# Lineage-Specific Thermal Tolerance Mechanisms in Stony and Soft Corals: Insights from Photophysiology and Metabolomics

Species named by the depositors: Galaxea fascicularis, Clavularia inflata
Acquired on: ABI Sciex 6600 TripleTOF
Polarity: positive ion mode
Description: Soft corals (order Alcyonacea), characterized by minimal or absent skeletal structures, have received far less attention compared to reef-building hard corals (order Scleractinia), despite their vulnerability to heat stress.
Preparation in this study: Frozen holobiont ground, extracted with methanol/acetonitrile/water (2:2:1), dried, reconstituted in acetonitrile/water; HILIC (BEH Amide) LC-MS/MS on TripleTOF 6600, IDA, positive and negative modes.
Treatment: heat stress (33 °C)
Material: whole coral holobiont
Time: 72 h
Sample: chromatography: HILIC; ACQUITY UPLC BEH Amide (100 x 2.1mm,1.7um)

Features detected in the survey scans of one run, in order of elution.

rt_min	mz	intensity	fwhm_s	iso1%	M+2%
0.69	540.478	4.2e6	3	-	-
0.69	738.552	3.7e6	3	-	-
0.69	257.226	3.4e6	3	-	-
0.69	753.571	2.9e6	3	-	-
0.69	760.534	2.7e6	3	-	-
0.69	517.348	2.5e6	7	-	-
0.69	280.178	2.0e6	5	-	-
0.70	356.352	1.0e7	5	25	-
0.70	533.344	6.1e6	8	38	-
0.70	398.202	2.4e6	7	-	-
0.70	298.274	2.0e6	17	-	-
0.70	413.193	1.8e6	11	-	-
0.71	614.428	3.1e6	5	-	-
0.71	320.257	2.5e6	10	-	-
0.71	499.359	1.9e6	3	-	-
0.71	461.265	1.6e6	8	-	-
0.71	501.373	1.5e6	3	-	-
0.71	343.114	1.4e6	5	-	-
0.71	402.395	1.3e6	3	-	-
0.72	111.055	5.1e6	9	-	-
0.72	74.060	3.9e6	14	-	-
0.72	517.372	2.3e6	5	-	-
0.73	403.261	1.4e6	7	-	-
0.73	251.103	1.4e6	3	-	-
0.73	294.243	1.1e6	27	-	-
0.73	370.201	1.0e6	3	-	-
0.74	419.255	7.9e6	9	29	-
0.74	374.363	3.7e6	5	-	-
0.74	830.594	2.0e6	9	-	-
0.74	261.108	1.3e6	4	-	-
0.75	300.290	1.1e7	5	21	-
0.77	400.415	4.6e6	6	29	-
0.77	185.082	1.5e6	98	-	-
0.77	226.108	1.5e6	8	-	-
0.78	386.399	9.0e6	5	28	-
0.78	346.332	4.3e6	5	-	-
0.78	369.148	2.8e6	7	-	-
0.78	746.594	2.3e6	5	-	-
0.78	127.073	1.8e6	10	-	-
0.78	370.368	1.7e6	5	-	-
0.78	831.557	1.2e6	9	-	-
0.78	180.113	9.9e5	5	-	-
0.79	126.077	8.6e6	37	-	-
0.79	328.321	2.7e6	5	-	-
0.79	526.301	1.8e6	6	-	-
0.79	394.161	1.5e6	5	-	-
0.79	732.578	1.4e6	3	-	-
0.79	362.342	1.4e6	3	-	-
0.79	112.051	1.1e6	9	-	-
0.79	954.682	9.7e5	4	-	-
0.80	833.574	3.1e6	13	53	-
0.80	630.479	2.4e6	3	-	-
0.80	96.081	2.1e6	75	-	-
0.80	833.460	1.3e6	4	-	-
0.81	817.486	5.6e6	6	52	-
0.81	661.484	1.8e6	3	-	-
0.81	826.548	1.4e6	3	-	-
0.81	147.092	1.3e6	97	-	-
0.81	175.087	9.9e5	3	-	-
0.82	458.363	1.0e7	5	-	-
0.82	438.358	1.0e7	5	30	97
0.82	538.375	7.8e6	3	38	-
0.82	819.501	5.5e6	5	60	-
0.82	477.377	4.1e6	5	-	-
0.82	496.392	4.0e6	5	-	-
0.82	114.091	2.6e6	18	-	-
0.82	615.441	2.4e6	4	-	-
0.82	361.275	2.1e6	7	-	-
0.82	186.103	1.4e6	70	-	-
0.82	110.097	1.4e6	71	-	-
0.82	357.242	1.2e6	3	-	-
0.83	257.190	9.8e6	5	19	-
0.83	589.425	8.4e6	3	-	-
0.83	239.179	7.6e6	5	-	-
0.83	613.481	6.2e6	3	43	-
0.83	800.531	5.1e6	3	-	-
0.83	87.391	3.2e6	3	-	-
0.83	617.457	2.4e6	4	-	-
0.83	593.456	2.3e6	3	-	-
0.83	339.290	2.0e6	4	-	-
0.83	150.103	2.0e6	79	-	-
0.83	809.458	2.0e6	5	-	-
0.83	454.124	1.7e6	5	-	-
0.83	129.070	1.2e6	7	-	-
0.83	143.086	1.2e6	5	-	-
0.84	259.206	9.8e6	3	17	-
0.84	793.485	9.1e6	3	52	-
0.84	362.326	7.9e6	8	21	-
0.84	241.195	7.8e6	4	-	-
0.84	319.227	7.8e6	5	-	-
0.84	313.274	7.4e6	3	-	-
0.84	591.441	5.8e6	3	42	-
0.84	311.258	3.5e6	3	-	-
0.84	309.243	3.3e6	3	-	-
0.84	585.452	3.2e6	3	-	-
0.84	807.441	3.1e6	4	-	-
0.84	351.253	2.4e6	5	-	-
0.84	256.263	2.0e6	8	-	-
0.84	615.497	2.0e6	5	-	-
0.84	261.221	1.8e6	8	-	-
0.84	525.358	1.4e6	3	-	-
0.84	152.118	1.4e6	66	-	-
0.85	125.107	1.8e6	77	-	-
0.86	510.379	1.0e7	3	32	-
0.86	332.258	6.8e6	3	-	-
0.86	160.097	6.0e6	10	-	-
0.86	375.289	5.7e6	4	26	-
0.86	409.331	4.9e6	5	24	-
0.86	277.216	4.5e6	7	-	-
0.86	426.322	3.3e6	3	-	-
0.86	428.337	3.0e6	3	-	-
0.86	423.309	2.7e6	3	-	-
0.86	603.404	2.5e6	5	-	-
0.86	370.201	2.4e6	4	-	-
0.86	357.279	1.9e6	3	-	-
0.86	133.076	1.9e6	78	-	-
0.86	409.296	1.4e6	3	-	-
0.86	285.185	1.2e6	9	-	-
0.86	149.096	9.9e5	5	-	-
0.88	392.243	8.2e6	5	27	-
0.88	417.297	4.6e6	3	-	-
0.88	335.222	3.9e6	5	-	-
0.88	390.264	3.6e6	3	-	-
0.88	427.259	1.7e6	7	-	-
0.88	387.252	1.2e6	8	-	-
0.89	405.277	9.3e6	7	20	-
0.89	307.227	9.0e6	4	-	-
0.89	397.295	5.7e6	3	-	-
0.89	98.984	4.9e6	7	-	-
0.89	331.299	4.7e6	4	-	-
0.89	349.310	4.5e6	4	-	-
0.89	155.010	4.5e6	9	-	-
0.89	279.232	4.2e6	5	-	-
0.89	631.436	3.7e6	5	48	-
0.89	325.237	3.6e6	4	-	-
0.89	289.216	3.4e6	3	-	-
0.89	844.519	3.0e6	3	-	-
0.89	597.392	1.9e6	5	-	-
0.89	347.221	1.4e6	7	-	-
0.89	223.148	9.6e5	5	-	-
0.90	393.300	9.6e6	6	25	-
0.90	818.504	5.2e6	3	-	-
0.90	574.432	3.5e6	8	33	-
0.90	422.303	3.4e6	7	-	-
0.90	820.519	2.3e6	3	-	-
0.90	823.461	1.5e6	7	-	-
0.90	268.300	1.5e6	6	-	-
0.90	633.416	1.3e6	4	-	-
0.90	701.944	1.3e6	3	-	-
0.90	257.128	1.2e6	7	-	-
0.90	289.180	8.0e5	3	-	-
0.91	363.289	9.8e6	5	24	-
0.91	605.420	6.7e6	5	45	-
0.91	406.259	5.9e6	11	36	-
0.91	249.185	5.9e6	5	-	-
0.91	405.261	3.5e6	5	-	-
0.91	277.227	3.5e6	3	-	-
0.91	196.169	2.7e6	3	-	-
0.91	261.108	2.6e6	3	-	-
0.91	231.174	2.3e6	5	-	-
0.91	137.060	2.0e6	6	-	-
0.91	195.138	1.8e6	7	-	-
0.91	291.195	1.6e6	10	-	-
0.91	229.122	1.0e6	6	-	-
0.91	221.154	8.5e5	12	-	-
0.92	347.258	9.1e6	6	20	16
0.92	254.129	4.3e6	23	-	-
0.92	179.143	4.1e6	8	-	-
0.92	588.411	3.4e6	3	-	-
0.92	140.107	3.3e6	91	-	-
0.92	476.301	3.2e6	6	35	-
0.92	329.247	2.9e6	6	-	-
0.92	560.416	1.9e6	7	-	-
0.92	437.288	1.5e6	3	-	-
0.92	319.263	1.3e6	7	-	-
0.92	268.145	1.3e6	23	-	-
0.92	468.369	1.2e6	3	-	-
0.92	807.468	1.1e6	3	-	-
0.92	309.206	8.8e5	3	-	-
0.93	293.211	7.8e6	6	16	-
0.93	158.118	2.9e6	4	-	-
0.93	343.113	1.7e6	3	-	-
0.93	579.188	1.5e6	9	-	-
0.93	526.301	9.9e5	9	-	-
0.94	272.201	9.3e6	7	16	-
0.94	321.279	8.1e6	6	25	-
0.94	303.268	6.5e6	7	27	-
0.94	389.266	5.5e6	7	-	-
0.94	516.426	4.4e6	4	-	-
0.94	441.227	3.1e6	3	-	-
0.94	293.284	2.5e6	5	-	-
0.94	207.124	1.7e6	9	-	-
0.94	379.284	1.5e6	9	-	-
0.94	425.339	1.4e6	4	-	-
0.94	421.293	9.2e5	3	-	-
0.94	175.123	8.7e5	19	-	-
0.95	251.201	4.9e6	7	19	-
0.95	406.353	1.5e6	10	-	-
0.95	391.284	1.1e6	13	-	-
0.95	191.000	1.0e6	6	-	-
0.95	611.287	9.4e5	5	-	-
0.95	163.123	8.8e5	11	-	-
0.96	369.264	6.3e6	5	22	-
0.96	568.382	4.6e6	9	-	-
0.96	395.145	2.5e6	5	-	-
0.96	502.410	2.2e6	4	-	-
0.96	618.458	1.9e6	3	-	-
0.96	98.097	1.4e6	86	-	-
0.96	551.374	1.1e6	10	-	-
0.97	546.400	1.0e7	13	36	-
0.97	488.395	3.5e6	5	-	-
0.97	97.040	3.0e6	5	-	-
0.97	174.987	2.9e6	11	-	-
0.97	176.984	2.6e6	11	-	-
0.97	956.555	2.0e6	7	64	-
0.97	640.439	1.8e6	4	-	-
0.97	72.081	1.4e6	72	-	-
0.97	191.154	1.2e6	64	-	-
0.97	109.029	8.5e5	5	-	-
0.99	429.373	4.7e6	5	35	-
0.99	428.365	3.0e6	4	-	-
0.99	626.425	2.0e6	3	-	-
0.99	604.442	1.5e6	4	-	-
0.99	621.416	1.1e6	11	-	-
0.99	279.196	1.1e6	12	-	-
0.99	90.055	1.1e6	3	-	-
0.99	317.248	9.4e5	3	-	-
0.99	176.082	8.1e5	9	-	-
1.00	100.076	4.7e6	9	-	-
1.00	604.566	3.8e6	19	46	-
1.00	337.237	1.5e6	11	-	-
1.00	561.416	1.5e6	5	-	-
1.00	179.107	1.0e6	4	-	-
1.00	580.191	8.8e5	7	-	-
1.01	590.427	1.3e7	5	34	8
1.01	353.269	1.2e7	7	19	-
1.01	228.087	3.3e6	6	-	-
1.01	569.384	3.0e6	10	33	-
1.01	586.556	2.2e6	19	49	-
1.01	108.045	1.9e6	5	-	-
1.01	628.382	1.8e6	5	51	-
1.01	151.087	1.3e6	37	-	-
1.01	189.102	8.6e5	5	-	-
1.02	880.575	2.0e6	28	-	-
1.02	210.076	1.1e6	6	-	-
1.02	130.086	1.0e6	5	-	-
1.02	290.069	9.1e5	4	-	-
1.02	320.256	8.1e5	8	-	-
1.02	171.076	8.1e5	5	-	-
1.03	766.619	9.9e6	20	51	13
1.03	752.604	2.8e6	20	53	-
1.03	598.395	1.4e6	7	-	-
1.03	341.232	1.2e6	3	-	-
1.03	293.247	1.1e6	5	-	-
1.03	249.149	1.0e6	5	-	-
1.03	576.412	9.3e5	3	-	-
1.03	554.493	9.3e5	18	-	-
1.04	322.246	4.6e6	8	-	-
1.04	388.241	1.9e6	9	-	-
1.04	381.129	1.2e6	6	-	-
1.04	179.093	1.1e6	18	-	-
1.04	304.235	1.1e6	7	-	-
1.04	445.335	1.1e6	3	-	-
1.05	137.071	8.3e6	26	-	-
1.05	79.021	1.7e6	3	-	-
1.05	780.635	1.6e6	25	-	-
1.05	573.508	1.4e6	9	-	-
1.05	181.053	1.0e6	5	-	-
1.05	316.227	9.2e5	10	-	-
1.05	397.199	9.0e5	7	-	-
1.06	735.561	1.1e6	14	-	-
1.06	120.081	8.8e5	5	-	-
1.07	356.352	1.0e7	7	24	-
1.07	123.067	1.9e6	63	-	-
1.07	884.554	1.3e6	9	-	-
1.07	275.237	1.1e6	7	-	-
1.07	738.588	9.4e5	14	-	-
1.07	448.269	9.4e5	3	-	-
1.07	192.087	8.4e5	3	-	-
1.07	128.082	7.9e5	5	-	-
1.08	96.956	3.3e6	8	-	-
1.08	467.210	1.8e6	12	-	-
1.08	558.488	1.2e6	11	-	-
1.08	165.127	9.2e5	5	-	-
1.08	215.129	8.6e5	14	-	-
1.08	302.220	8.5e5	9	-	-
1.08	190.098	7.9e5	6	-	-
1.10	317.211	1.1e7	9	21	-
1.10	710.557	8.7e6	14	-	-
1.10	333.206	6.9e6	6	19	-
1.10	548.504	3.0e6	12	41	-
1.10	373.199	2.1e6	7	-	-
1.10	174.077	1.7e6	77	-	-
1.10	360.374	1.2e6	7	-	-
1.10	712.563	1.1e6	17	-	-
1.10	204.124	9.0e5	12	-	-
1.10	368.243	8.8e5	3	-	-
1.10	167.081	8.2e5	4	-	-
1.11	878.569	1.0e7	27	55	-
1.11	351.217	8.1e6	5	23	-
1.11	451.234	5.2e6	6	29	-
1.11	305.211	4.3e6	5	-	-
1.11	88.514	3.0e6	5	-	-
1.11	398.326	2.7e6	13	-	-
1.11	433.223	2.4e6	5	-	-
1.11	134.081	2.1e6	6	-	-
1.11	530.493	1.9e6	12	35	-
1.11	255.053	1.8e6	5	-	-
1.11	400.379	1.3e6	5	-	-
1.11	269.069	9.8e5	7	-	-
1.11	219.138	9.2e5	9	-	-
1.11	724.572	8.6e5	11	-	-
1.11	434.254	8.6e5	8	-	-
1.12	750.548	1.1e6	12	-	-
1.12	180.113	9.3e5	24	-	-
1.12	201.088	9.0e5	8	-	-
1.12	757.581	8.8e5	18	-	-
1.13	369.148	6.4e6	5	19	-
1.13	711.560	4.1e6	15	-	-
1.13	253.145	3.8e6	57	-	-
1.13	403.284	3.0e6	10	-	-
1.13	180.069	2.5e6	7	-	-
1.13	126.066	1.9e6	15	-	-
1.13	170.092	1.8e6	7	-	-
1.13	254.153	1.6e6	18	-	-
1.13	357.204	1.2e6	10	-	-
1.14	187.108	5.6e6	6	-	-
1.14	123.055	3.8e6	4	-	-
1.14	421.308	3.3e6	9	30	-
1.14	402.394	2.1e6	7	-	-
1.14	451.329	2.0e6	9	-	-
1.14	435.324	1.7e6	10	-	-
1.14	450.335	1.7e6	8	-	-
1.14	534.488	1.3e6	15	-	-
1.14	241.119	1.3e6	14	-	-
1.14	445.248	1.3e6	7	-	-
1.14	582.365	1.1e6	7	-	-
1.14	276.269	1.0e6	12	-	-
1.14	311.236	9.8e5	7	-	-
1.14	454.353	8.6e5	7	-	-
1.14	612.444	8.5e5	7	-	-
1.14	100.087	8.2e5	13	-	-
1.15	155.010	9.5e6	9	-	-
1.15	429.274	9.3e6	9	21	-
1.15	378.166	4.5e6	7	21	-
1.15	813.578	2.2e6	7	58	-
1.15	401.243	1.5e6	12	-	-
1.15	460.269	1.4e6	6	-	-
1.15	293.161	1.3e6	7	-	-
1.15	601.519	1.3e6	10	-	-
1.15	590.463	9.2e5	7	-	-
1.15	553.389	8.5e5	12	-	-
1.16	438.334	3.4e6	9	23	-
1.16	208.064	3.4e6	7	-	-
1.16	448.319	2.1e6	9	-	-
1.16	510.379	1.3e6	13	-	-
1.16	728.568	1.2e6	11	-	-
1.16	316.321	8.3e5	7	-	-
1.17	598.429	9.4e6	15	41	-
1.17	374.363	4.6e6	7	23	-
1.17	410.303	3.6e6	9	-	-
1.17	158.081	1.6e6	10	-	-
1.17	451.256	1.5e6	11	-	-
1.17	415.259	1.5e6	11	-	-
1.17	399.140	1.3e6	9	-	-
1.17	799.562	9.8e5	4	-	-
1.18	222.079	1.7e6	8	-	-
1.18	416.279	1.4e6	15	-	-
1.18	213.087	1.1e6	14	-	-
1.19	576.447	1.1e7	13	34	-
1.19	96.956	4.4e6	18	-	-
1.19	306.134	2.5e6	8	-	-
1.19	97.068	2.4e6	27	-	-
1.19	311.222	1.6e6	11	-	-
1.19	226.108	1.3e6	57	-	-
1.21	696.541	3.3e6	16	47	-
1.21	191.129	1.2e6	77	-	-
1.21	796.523	1.1e6	3	-	-
1.21	579.188	9.1e5	11	-	-
1.22	290.211	6.0e6	19	25	-
1.22	593.276	5.3e6	6	46	-
1.22	355.150	1.7e6	7	-	-
1.22	614.402	1.2e6	13	-	-
1.22	200.118	9.9e5	15	-	-
1.23	562.431	4.6e6	13	-	-
1.23	584.414	3.2e6	15	-	-
1.23	394.259	3.0e6	11	33	-
1.23	377.269	2.6e6	9	-	-
1.23	288.290	1.3e6	8	-	-
1.23	888.599	1.2e6	27	-	-
1.23	460.327	1.0e6	6	-	-
1.23	578.454	1.0e6	8	-	-
1.23	615.406	9.4e5	9	-	-
1.23	872.714	9.1e5	12	-	-
1.24	346.332	7.6e6	8	22	-
1.24	396.287	3.0e6	10	21	-
1.24	257.267	1.3e6	9	-	-
1.24	239.149	1.2e6	9	-	-
1.25	164.093	3.0e6	61	-	-
1.25	277.216	9.8e5	3	-	-
